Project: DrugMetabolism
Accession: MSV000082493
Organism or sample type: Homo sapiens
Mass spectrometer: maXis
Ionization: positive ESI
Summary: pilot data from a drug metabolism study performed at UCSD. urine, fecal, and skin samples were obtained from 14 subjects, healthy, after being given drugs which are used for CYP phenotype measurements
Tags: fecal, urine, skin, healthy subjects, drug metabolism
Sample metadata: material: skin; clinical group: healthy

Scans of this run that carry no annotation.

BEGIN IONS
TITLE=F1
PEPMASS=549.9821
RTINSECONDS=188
80.0496 132
87.0401 83
89.0556 646
102.0635 304
124.0771 348
133.0831 999
144.0739 51
146.0915 264
155.0976 152
166.0919 99
168.1048 141
175.0972 58
177.1109 681
178.1129 61
188.1020 100
199.1247 176
221.1370 190
232.1297 82
233.0800 68
337.1048 415
338.1068 82
547.6273 62
END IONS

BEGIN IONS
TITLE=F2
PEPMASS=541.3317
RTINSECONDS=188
87.0407 118
89.0548 820
90.0611 199
124.0786 409
131.0698 114
133.0830 999
144.0688 208
155.0959 216
166.0873 234
168.1027 189
177.1109 785
188.1031 450
190.1220 108
199.1216 218
210.1142 189
221.1367 326
222.1431 124
232.1283 342
243.1530 130
254.1395 134
538.3349 187
539.3178 179
END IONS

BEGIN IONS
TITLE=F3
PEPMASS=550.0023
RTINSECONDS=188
80.0501 107
87.0386 120
89.0551 481
102.0636 310
124.0783 249
133.0831 999
144.0766 60
146.0916 207
155.0971 356
164.1028 69
166.0887 70
168.1042 107
175.0936 67
177.1105 783
199.1246 233
221.1381 309
232.1312 76
243.1522 113
265.1613 87
309.1886 57
337.1049 485
338.1075 78
END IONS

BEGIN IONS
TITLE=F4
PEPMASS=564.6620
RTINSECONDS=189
80.0485 93
89.0553 593
102.0645 189
111.0697 76
117.0873 91
124.0782 274
131.0685 108
133.0836 999
144.0731 138
146.0920 246
155.0988 363
166.0889 89
168.1051 86
175.0876 74
177.1107 759
188.1027 172
199.1249 180
210.1107 87
221.1389 292
243.1531 103
265.1648 93
337.1055 281
END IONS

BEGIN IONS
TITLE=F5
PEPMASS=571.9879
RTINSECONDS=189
87.0371 107
89.0555 583
124.0782 170
133.0825 634
144.0744 367
146.0909 169
155.0985 151
166.0889 376
168.1058 85
177.1095 556
188.1016 380
199.1227 97
210.1170 210
221.1358 151
232.1307 140
243.1501 122
254.1421 114
287.1669 106
365.1390 125
569.9776 361
570.3109 342
571.9828 999
END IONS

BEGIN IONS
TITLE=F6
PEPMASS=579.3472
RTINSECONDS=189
80.0499 158
87.0382 80
89.0549 603
102.0636 190
124.0777 254
133.0831 999
144.0736 107
146.0917 228
155.0980 404
166.0878 74
168.1054 88
177.1105 903
188.1021 101
199.1256 313
210.1162 75
221.1377 346
243.1504 119
254.1395 92
265.1433 76
265.1638 92
577.3107 75
579.3439 80
END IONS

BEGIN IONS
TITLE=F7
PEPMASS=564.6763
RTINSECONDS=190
80.0487 215
87.0389 93
89.0552 524
102.0624 138
115.0729 65
117.0878 66
124.0781 137
131.0668 88
133.0825 999
134.0870 56
146.0919 272
155.0966 286
164.1035 119
168.1050 136
177.1107 654
188.0999 86
190.0990 60
199.1248 159
221.1387 223
265.1486 89
337.1013 70
562.6436 75
END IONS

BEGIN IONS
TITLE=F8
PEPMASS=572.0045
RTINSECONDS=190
89.0554 999
102.0631 326
124.0772 439
133.0855 928
144.0737 562
146.0941 339
155.0973 263
166.0917 432
168.1033 248
177.1125 545
188.1034 606
199.1241 329
210.1122 353
221.1305 223
232.1278 515
265.1613 206
309.1923 221
337.1096 231
365.1351 628
569.3156 267
569.9744 398
570.3094 304
END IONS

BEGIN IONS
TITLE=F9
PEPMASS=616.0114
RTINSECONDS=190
80.0499 90
87.0418 78
89.0552 355
124.0800 81
133.0835 478
134.0863 118
144.0752 130
146.0917 112
155.0971 88
166.0884 310
175.0942 64
177.1100 320
188.1020 268
199.1218 131
210.1156 173
221.1368 172
232.1324 105
243.1501 68
254.1434 156
614.0020 316
614.3368 230
616.0128 999
END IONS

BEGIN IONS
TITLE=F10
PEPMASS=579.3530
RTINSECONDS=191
87.0390 106
89.0549 566
102.0632 467
124.0788 201
133.0828 999
144.0788 126
146.0889 112
155.0979 382
177.1109 794
178.1132 99
188.1026 146
190.1169 106
199.1227 252
221.1397 178
236.1272 100
243.1506 205
276.1589 119
337.0987 184
366.1400 204
577.3042 157
577.3375 199
579.3466 488
END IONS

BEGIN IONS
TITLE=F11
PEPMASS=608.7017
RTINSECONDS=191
80.0495 281
89.0551 725
102.0650 286
117.0877 116
124.0779 503
133.0831 999
144.0738 145
146.0918 359
155.0969 256
164.1014 116
168.1027 190
177.1097 939
178.1147 157
199.1252 318
210.1126 93
219.1210 82
221.1383 425
243.1483 195
265.1620 80
605.3063 86
605.9931 88
606.3322 133
END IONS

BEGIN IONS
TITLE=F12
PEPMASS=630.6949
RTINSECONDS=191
87.0415 121
89.0558 588
124.0790 224
131.0656 147
133.0833 999
134.0889 120
144.0745 290
146.0915 188
155.0976 223
166.0876 482
168.1032 173
177.1104 447
188.1041 467
199.1219 209
210.1131 263
221.1383 332
232.1291 282
243.1529 136
254.1420 206
265.1695 215
628.6873 137
629.0168 360
END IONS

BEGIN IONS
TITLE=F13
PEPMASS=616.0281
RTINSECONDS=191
80.0505 214
89.0567 638
124.0788 283
133.0827 999
144.0747 267
146.0934 177
155.0957 164
166.0893 402
177.1113 607
188.1009 363
199.1271 121
210.1165 249
221.1381 306
254.1400 139
265.1676 116
276.1533 141
306.1645 111
309.1958 136
540.0068 167
613.3347 114
614.0034 147
614.3392 247
END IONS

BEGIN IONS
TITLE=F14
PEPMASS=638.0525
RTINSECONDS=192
80.0502 143
87.0406 138
89.0550 683
102.0638 160
124.0785 284
131.0702 100
133.0838 999
146.0907 112
155.0971 483
166.0890 119
168.1055 127
175.0955 103
177.1109 853
188.1007 109
190.1169 104
199.1235 334
210.1163 101
221.1387 426
232.1271 125
243.1504 130
254.1442 111
265.1637 247
END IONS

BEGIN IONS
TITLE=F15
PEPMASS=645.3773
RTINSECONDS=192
87.0411 187
89.0559 560
102.0639 109
124.0789 275
133.0826 999
144.0772 101
146.0913 188
155.0994 168
166.0876 170
168.1061 102
177.1093 372
188.1018 283
199.1245 119
210.1122 129
221.1372 243
232.1282 135
243.1526 164
254.1397 119
265.1639 136
276.1492 103
643.3490 353
643.6967 240
END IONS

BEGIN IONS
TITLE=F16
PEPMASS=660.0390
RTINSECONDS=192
89.0560 523
102.0634 114
133.0818 611
144.0763 113
146.0928 101
155.0960 99
166.0873 238
177.1112 557
188.1024 425
199.1269 184
210.1173 276
221.1370 187
222.1398 110
232.1297 167
243.1421 123
254.1454 105
265.1656 114
276.1596 148
301.8486 108
658.0312 233
658.3761 246
660.0366 999
END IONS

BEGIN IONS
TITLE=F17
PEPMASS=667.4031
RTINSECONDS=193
80.0513 110
87.0397 90
89.0551 546
102.0641 89
117.0890 105
124.0776 149
131.0680 78
133.0832 999
134.0871 83
144.0741 117
146.0912 127
155.0964 323
166.0883 72
168.1083 101
177.1105 823
188.1022 79
199.1252 286
210.1163 122
219.1189 82
221.1383 493
243.1519 174
265.1640 111
END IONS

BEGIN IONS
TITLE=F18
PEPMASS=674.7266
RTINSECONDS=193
89.0561 786
124.0780 153
133.0833 999
144.0723 368
146.0964 163
155.0961 194
161.1189 147
166.0869 572
175.0877 157
177.1110 910
188.1029 349
199.1208 147
210.1142 446
221.1361 495
232.1281 359
243.1524 266
254.1419 271
265.1643 206
337.1053 279
365.1310 173
672.7016 299
673.0530 904
END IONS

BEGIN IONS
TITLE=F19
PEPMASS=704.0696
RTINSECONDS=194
89.0558 269
117.0855 91
133.0831 490
144.0745 213
166.0891 189
177.1101 353
188.1031 272
201.1286 73
210.1095 133
221.1354 125
232.1248 120
254.1419 92
265.1653 152
276.1587 72
287.1720 96
337.1093 76
365.1372 75
501.2268 112
701.7151 109
702.0533 198
702.4017 343
704.0646 999
END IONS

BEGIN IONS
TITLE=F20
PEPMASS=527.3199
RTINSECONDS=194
80.0514 212
87.0370 95
89.0548 709
102.0635 280
124.0778 485
133.0833 999
144.0756 231
146.0915 375
155.0977 408
166.0875 296
168.1044 145
177.1101 526
188.1009 269
210.1159 100
221.1354 190
232.1254 150
254.1418 95
265.1635 152
283.1746 111
481.2617 100
525.2362 72
525.2945 117
END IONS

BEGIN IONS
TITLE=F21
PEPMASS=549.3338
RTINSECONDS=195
80.0493 211
87.0407 120
89.0551 991
102.0638 332
124.0777 735
133.0831 999
144.0742 410
146.0928 455
155.0969 220
166.0890 313
168.1075 163
175.0910 136
177.1107 759
188.1003 288
199.1257 201
210.1142 149
221.1396 181
232.1279 187
233.0741 130
243.1501 132
337.1047 448
338.1063 155
END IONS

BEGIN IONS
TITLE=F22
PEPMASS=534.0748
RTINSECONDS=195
80.0499 220
87.0401 70
89.0544 619
90.0604 57
102.0638 236
124.0784 524
131.0680 62
133.0827 999
134.0905 66
142.0905 71
144.0741 77
146.0920 232
155.0976 385
168.1056 61
177.1107 732
188.1000 111
199.1240 154
210.1139 77
221.1375 178
243.1495 85
265.1632 73
532.2950 92
END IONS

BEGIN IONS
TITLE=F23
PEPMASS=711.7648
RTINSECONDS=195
87.0388 226
89.0554 999
117.0883 193
124.0786 337
133.0843 527
144.0722 186
146.0897 168
155.1009 146
166.0868 317
175.0997 131
177.1116 607
188.1030 337
199.1230 448
210.1172 239
221.1349 343
232.1310 177
235.7967 153
265.1438 166
265.1612 182
298.1625 137
371.2214 186
709.3752 166
END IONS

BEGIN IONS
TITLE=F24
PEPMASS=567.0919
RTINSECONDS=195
80.0498 143
87.0393 156
89.0556 719
102.0639 328
124.0776 425
131.0671 72
133.0834 999
144.0737 115
146.0918 324
155.0967 308
166.0892 156
168.1051 158
175.0940 62
177.1112 754
188.1018 141
199.1256 209
210.1181 73
221.1377 277
232.1287 62
243.1510 91
265.1645 73
565.3047 61
END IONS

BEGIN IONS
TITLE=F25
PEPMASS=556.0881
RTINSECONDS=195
80.0506 156
87.0401 140
89.0549 765
102.0641 350
124.0785 380
133.0833 999
144.0741 141
146.0919 293
155.0975 255
166.0897 159
168.1049 179
175.0914 93
177.1102 763
178.1120 93
188.1024 108
199.1245 268
210.1164 99
221.1384 354
232.1302 77
243.1515 93
254.1435 92
553.3389 78
END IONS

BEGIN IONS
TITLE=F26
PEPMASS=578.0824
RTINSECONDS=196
80.0496 188
87.0391 114
89.0551 709
102.0638 309
124.0782 392
131.0670 68
133.0832 999
144.0736 129
146.0910 348
155.0975 358
166.0889 187
168.1048 204
177.1102 656
188.1030 113
190.1168 77
199.1254 144
210.1158 97
221.1375 286
232.1310 79
243.1534 121
265.1628 66
578.0738 276
END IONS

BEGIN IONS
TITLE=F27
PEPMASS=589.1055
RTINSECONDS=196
80.0496 167
87.0390 118
89.0552 675
102.0638 281
124.0776 412
131.0668 66
133.0835 999
144.0750 86
146.0918 309
155.0979 355
166.0877 117
168.1053 194
175.0949 94
177.1113 708
188.1022 122
199.1244 223
221.1379 285
232.1279 70
243.1503 99
254.1417 59
265.1645 91
587.5750 59
END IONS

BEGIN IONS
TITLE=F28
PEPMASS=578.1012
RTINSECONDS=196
80.0493 163
87.0394 144
89.0548 534
102.0639 247
111.0694 61
124.0784 344
131.0677 79
133.0834 999
146.0919 232
155.0972 232
166.0877 71
168.1045 89
177.1106 708
188.1023 85
190.1181 56
199.1246 157
221.1397 153
243.1512 111
254.1411 57
265.1639 92
337.1040 80
365.1355 55
END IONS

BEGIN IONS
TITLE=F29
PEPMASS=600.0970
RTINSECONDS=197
80.0489 174
87.0387 77
89.0551 694
102.0633 185
117.0873 91
124.0782 442
133.0836 999
134.0887 62
144.0742 156
146.0926 296
155.0966 322
166.0893 178
168.1058 142
177.1107 683
188.1011 99
190.1187 100
199.1249 193
221.1378 231
232.1292 77
243.1515 99
254.1397 70
265.1612 96
END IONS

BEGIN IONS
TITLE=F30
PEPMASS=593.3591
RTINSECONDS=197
80.0491 171
87.0398 127
89.0551 815
102.0633 227
117.0884 104
124.0785 473
133.0832 999
134.0872 159
144.0742 198
146.0914 256
155.0997 209
166.0889 376
168.1061 163
177.1101 493
188.1025 194
190.1193 94
199.1237 158
210.1154 187
221.1405 230
232.1269 170
243.1507 105
276.1561 108
END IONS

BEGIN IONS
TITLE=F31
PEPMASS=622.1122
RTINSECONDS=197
80.0501 128
87.0401 100
89.0554 684
102.0633 287
124.0773 345
133.0830 999
144.0756 184
146.0913 342
155.0973 221
166.0887 113
168.1072 108
175.0960 111
177.1114 716
188.1005 126
190.1200 100
199.1256 239
221.1378 320
243.1499 192
265.1633 135
477.9904 84
540.0071 262
620.5969 87
END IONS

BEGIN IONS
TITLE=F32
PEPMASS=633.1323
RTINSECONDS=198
80.0488 106
87.0399 142
89.0552 679
102.0636 310
124.0778 442
133.0837 999
144.0751 121
146.0922 288
155.0972 381
166.0892 191
168.1057 230
175.0939 90
177.1112 871
188.1033 121
190.1171 87
199.1235 434
210.1169 117
221.1378 415
232.1297 120
243.1489 191
265.1637 137
631.6038 127
END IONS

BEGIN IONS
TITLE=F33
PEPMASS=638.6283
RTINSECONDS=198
87.0394 129
89.0563 432
102.0641 210
117.0874 107
124.0788 180
131.0658 86
133.0830 999
144.0748 279
146.0927 167
155.0964 284
166.0888 423
168.1064 229
177.1085 445
188.1015 388
190.1226 154
199.1286 159
210.1179 215
221.1385 383
232.1294 179
243.1492 225
254.1437 132
265.1642 169
END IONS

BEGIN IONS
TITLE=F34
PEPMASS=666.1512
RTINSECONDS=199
87.0394 131
89.0548 643
102.0636 250
117.0876 87
124.0777 378
133.0829 999
144.0751 121
146.0917 282
155.0966 298
166.0880 135
168.1059 165
175.0940 92
177.1111 892
188.1024 164
190.1181 122
199.1236 264
210.1157 83
221.1378 409
232.1282 87
243.1499 225
265.1629 187
664.6312 90
END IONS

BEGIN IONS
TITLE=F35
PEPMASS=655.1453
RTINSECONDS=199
80.0486 95
87.0406 86
89.0552 660
102.0640 258
124.0785 360
131.0695 94
133.0838 999
134.0875 94
146.0909 316
155.0984 243
166.0896 175
168.1061 150
175.0912 94
177.1099 710
188.1037 86
190.1194 92
199.1258 193
221.1375 307
232.1302 82
243.1546 171
265.1631 176
337.1081 80
END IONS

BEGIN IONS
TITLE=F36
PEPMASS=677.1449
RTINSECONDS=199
80.0494 148
87.0384 125
89.0555 764
102.0637 207
117.0873 129
124.0784 432
133.0835 999
144.0740 129
146.0910 339
155.0973 332
166.0892 199
168.1067 148
177.1112 934
188.1024 178
199.1253 118
221.1370 367
232.1290 135
243.1532 176
265.1636 149
309.1891 119
365.1369 118
675.6444 116
END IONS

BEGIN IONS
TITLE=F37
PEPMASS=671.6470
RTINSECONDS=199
87.0392 195
89.0537 424
102.0635 184
117.0879 99
124.0771 293
133.0829 999
144.0724 238
146.0932 106
155.0973 234
166.0879 274
168.1061 124
177.1102 670
188.1040 289
190.1213 115
199.1243 140
210.1164 171
221.1374 281
232.1293 163
235.7924 82
243.1510 120
254.1416 102
265.1643 133
END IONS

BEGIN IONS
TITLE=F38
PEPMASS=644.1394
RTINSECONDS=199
87.0385 144
89.0558 841
90.0593 135
117.0860 98
124.0780 415
131.0632 91
133.0836 999
144.0748 132
146.0905 289
155.0977 419
168.1051 223
175.0940 120
177.1119 766
188.1027 154
190.1150 142
199.1242 193
221.1372 429
234.1408 145
243.1534 93
254.1468 107
265.1641 157
403.2195 99
END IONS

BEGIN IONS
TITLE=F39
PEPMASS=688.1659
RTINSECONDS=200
80.0492 80
87.0405 112
89.0552 461
102.0638 143
117.0883 91
124.0777 276
133.0829 999
144.0741 107
146.0917 255
155.0981 240
166.0914 121
168.1047 140
175.0950 118
177.1107 671
190.1184 101
199.1237 236
210.1182 96
221.1371 259
243.1497 128
254.1405 109
265.1645 187
686.6392 99
END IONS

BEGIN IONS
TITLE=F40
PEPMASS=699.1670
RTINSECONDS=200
87.0380 111
89.0553 490
102.0638 134
124.0777 214
133.0833 999
144.0750 163
146.0936 212
155.0973 248
166.0884 78
168.1051 147
177.1100 748
178.1129 103
188.1008 133
190.1187 87
199.1236 282
210.1155 82
221.1378 391
232.1282 104
243.1512 138
254.1401 77
265.1656 239
697.6366 155
END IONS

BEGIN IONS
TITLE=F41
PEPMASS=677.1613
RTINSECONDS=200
80.0473 113
87.0407 98
89.0556 632
102.0639 321
117.0878 110
124.0782 229
133.0829 999
144.0753 166
146.0909 429
155.0986 180
168.1062 261
177.1110 946
188.1040 195
199.1227 254
210.1163 207
212.1322 125
221.1395 402
243.1497 276
254.1417 117
309.1936 106
337.1063 135
365.1373 179
END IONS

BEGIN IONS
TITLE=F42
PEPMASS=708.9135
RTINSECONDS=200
87.0406 170
89.0557 522
102.0630 197
124.0780 412
131.0675 92
133.0824 886
144.0759 131
146.0909 294
155.0977 233
166.0887 173
168.1064 239
177.1110 999
188.1014 191
190.1185 144
199.1242 238
210.1171 94
219.1220 96
221.1372 360
232.1269 137
243.1497 145
265.1632 217
287.1799 95
END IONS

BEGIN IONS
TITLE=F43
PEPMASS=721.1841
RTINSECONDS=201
87.0398 122
89.0548 520
102.0638 179
117.0874 169
124.0784 264
133.0827 999
144.0748 147
146.0915 215
155.0963 285
166.0896 126
168.1049 194
175.0946 85
177.1113 739
188.1027 121
190.1199 194
199.1239 352
221.1376 421
243.1470 173
265.1621 83
276.1595 101
309.1904 119
719.6566 144
END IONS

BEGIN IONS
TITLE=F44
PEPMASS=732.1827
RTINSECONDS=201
87.0401 205
89.0550 501
102.0630 100
117.0880 84
124.0778 162
133.0830 999
144.0739 106
146.0929 134
155.0972 211
166.0889 194
168.1040 95
175.0934 89
177.1113 786
188.1021 194
190.1188 80
199.1237 163
210.1210 96
221.1358 327
232.1267 110
243.1500 239
309.1869 81
730.6718 156
END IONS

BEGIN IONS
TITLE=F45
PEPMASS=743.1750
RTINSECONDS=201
89.0552 403
102.0640 127
117.0896 181
124.0767 222
133.0832 999
144.0732 115
146.0907 263
155.0975 246
166.0892 114
168.1052 154
177.1115 655
188.1027 142
190.1194 140
199.1259 156
210.1160 154
212.1329 95
221.1387 446
243.1508 176
265.1628 225
276.1565 127
741.6732 105
743.1710 288
END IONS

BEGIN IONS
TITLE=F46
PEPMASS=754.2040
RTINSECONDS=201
80.0489 95
87.0403 100
89.0553 474
102.0636 160
124.0789 227
133.0833 999
146.0921 237
155.0970 267
166.0885 150
168.1039 231
177.1105 796
188.1023 161
199.1258 250
210.1159 99
212.1335 154
221.1389 586
232.1310 119
243.1509 206
265.1628 172
427.2265 95
752.4251 95
752.6770 167
END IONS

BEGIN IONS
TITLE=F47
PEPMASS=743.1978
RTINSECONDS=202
87.0403 171
89.0552 631
102.0629 148
117.0880 107
124.0790 109
133.0825 999
144.0734 82
146.0904 87
155.0970 177
166.0874 86
168.1037 161
177.1110 580
178.1125 82
188.0997 167
190.1184 96
199.1244 194
219.1128 92
221.1401 289
232.1261 194
243.1530 135
265.1628 148
741.6756 135
END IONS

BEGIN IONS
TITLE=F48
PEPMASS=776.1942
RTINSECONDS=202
80.0491 127
87.0397 124
89.0555 531
102.0636 162
117.0880 110
124.0774 192
133.0831 999
144.0758 118
146.0911 165
155.0985 155
166.0882 140
168.1069 123
175.0936 150
177.1108 795
188.1008 145
199.1245 199
221.1337 269
232.1283 120
243.1510 161
265.1599 138
309.1920 154
776.1906 494
END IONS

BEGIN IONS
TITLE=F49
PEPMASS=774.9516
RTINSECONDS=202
80.0505 121
87.0393 221
89.0549 670
102.0644 170
117.0892 112
124.0772 182
133.0829 999
146.0913 242
155.0980 182
166.0865 135
168.1070 211
177.1098 795
190.1170 105
199.1228 226
210.1122 116
221.1396 303
232.1287 101
243.1500 145
265.1660 132
353.2113 98
443.1941 134
774.9465 168
END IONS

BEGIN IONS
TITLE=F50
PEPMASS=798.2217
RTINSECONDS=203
87.0389 108
89.0547 527
102.0629 107
117.0879 90
124.0771 126
133.0832 999
146.0917 247
155.0981 294
166.0896 189
168.1052 135
177.1101 815
178.1127 143
188.1017 161
190.1191 105
199.1242 281
221.1378 470
243.1513 287
265.1634 202
276.1513 98
309.1934 112
796.4409 129
796.7114 193
END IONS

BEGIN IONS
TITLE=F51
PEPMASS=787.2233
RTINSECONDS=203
87.0401 168
89.0548 581
102.0619 132
124.0788 462
131.0679 154
133.0838 999
146.0917 139
155.0956 276
166.0886 131
168.1044 207
177.1115 936
190.1212 122
199.1233 271
221.1382 669
243.1515 286
254.1446 154
265.1634 235
287.1600 162
309.1881 218
459.1534 146
785.4324 121
785.6965 317
END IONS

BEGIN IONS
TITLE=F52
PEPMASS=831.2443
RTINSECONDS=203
87.0398 288
89.0557 578
124.0790 194
133.0831 999
146.0916 242
155.0969 380
161.1158 119
166.0882 174
168.1070 133
177.1110 958
188.1012 129
190.1194 246
199.1244 363
210.1144 182
212.1330 148
221.1379 430
243.1533 232
265.1640 366
309.1890 144
828.4930 126
829.2460 160
829.7409 159
END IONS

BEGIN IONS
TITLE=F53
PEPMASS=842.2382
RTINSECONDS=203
87.0395 176
89.0547 601
124.0776 149
133.0830 999
144.0738 160
146.0925 145
155.0967 172
166.0875 115
168.1044 135
177.1114 733
188.1002 119
190.1181 209
199.1270 161
219.1257 103
221.1217 136
221.1409 362
232.1310 135
243.1505 170
265.1635 207
287.1766 136
840.7369 251
842.2304 855
END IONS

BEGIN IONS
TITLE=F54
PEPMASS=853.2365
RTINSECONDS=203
80.0488 80
87.0390 177
89.0547 442
124.0773 126
133.0827 687
134.0896 99
144.0763 220
146.0917 103
155.0984 229
166.0898 156
168.1066 134
175.0964 80
177.1113 551
188.1022 81
199.1248 188
221.1374 430
243.1505 180
254.1407 89
265.1648 189
309.1914 160
851.0050 108
853.2357 999
END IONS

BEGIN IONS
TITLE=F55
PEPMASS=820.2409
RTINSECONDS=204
87.0403 162
89.0547 456
102.0639 127
117.0868 131
124.0774 172
131.0710 103
133.0826 999
144.0791 116
146.0915 175
155.0953 140
168.1044 336
177.1107 771
188.1018 144
199.1256 137
212.1329 97
221.1393 294
232.1295 135
243.1503 132
265.1586 162
309.1895 88
529.3259 95
818.7211 165
END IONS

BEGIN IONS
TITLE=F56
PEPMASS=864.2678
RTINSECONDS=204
87.0402 188
89.0557 694
102.0655 134
117.0870 210
124.0779 233
133.0828 999
146.0921 184
155.0967 175
166.0895 179
168.1048 210
177.1104 813
188.1012 179
190.1181 130
199.1248 289
212.1302 121
221.1375 691
243.1512 366
265.1636 327
309.1914 157
861.4979 138
862.0166 129
862.7498 250
END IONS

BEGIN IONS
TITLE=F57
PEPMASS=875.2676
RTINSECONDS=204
87.0389 165
89.0549 537
102.0637 217
124.0792 172
133.0834 999
144.0729 168
146.0923 193
161.1126 195
168.1057 173
175.0928 267
177.1116 654
199.1236 359
221.1395 243
232.1271 125
234.1452 140
243.1518 221
254.1404 173
265.1662 297
397.2481 159
872.7714 138
873.0214 134
873.2702 146
END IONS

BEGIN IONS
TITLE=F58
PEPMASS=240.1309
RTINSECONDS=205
105.0296 261
117.0876 112
123.0418 22
163.0737 999
164.0780 103
END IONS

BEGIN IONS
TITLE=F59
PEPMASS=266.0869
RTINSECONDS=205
85.0591 125
105.0283 941
129.0509 168
146.0914 178
147.0518 106
163.0773 596
163.1098 144
170.0878 144
173.1288 120
181.1203 135
196.9547 211
197.0112 115
200.9948 139
201.9837 144
207.0297 279
211.9401 110
229.9894 135
230.9947 154
235.0090 197
247.1725 211
251.0164 187
253.0142 999
END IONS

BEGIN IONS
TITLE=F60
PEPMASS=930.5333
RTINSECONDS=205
89.0557 437
102.0649 108
117.0867 142
133.0838 760
144.0747 128
146.0910 177
155.1000 155
168.1042 124
177.1113 514
188.1068 145
190.1173 127
199.1240 128
210.1188 113
221.1378 408
265.1650 93
353.2011 136
397.2423 120
925.5261 113
928.0391 132
928.5428 124
928.8064 115
930.5285 999
END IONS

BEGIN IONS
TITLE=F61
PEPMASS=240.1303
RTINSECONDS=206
105.0300 272
117.0873 128
123.0414 27
163.0736 999
164.0773 92
END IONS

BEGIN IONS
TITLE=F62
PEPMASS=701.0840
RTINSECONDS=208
80.0506 98
87.0397 119
89.0546 611
102.0644 238
117.0881 137
124.0779 399
133.0831 999
144.0755 186
146.0921 336
155.0959 207
166.0880 225
168.1039 148
177.1101 528
188.1041 200
190.1209 128
199.1251 216
212.1325 101
221.1366 290
232.1267 165
243.1528 207
254.1427 106
265.1645 169
END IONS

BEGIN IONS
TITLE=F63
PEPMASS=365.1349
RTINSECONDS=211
100.1064 19
108.0834 19
172.0960 25
183.1358 24
209.1132 23
215.0572 20
221.1117 30
223.1408 21
243.0982 19
251.1238 19
258.1128 21
302.1740 19
305.2540 20
307.1414 28
313.1330 19
334.1017 21
347.2069 22
349.1526 19
362.1925 19
363.1806 74
363.2185 152
365.1378 999
END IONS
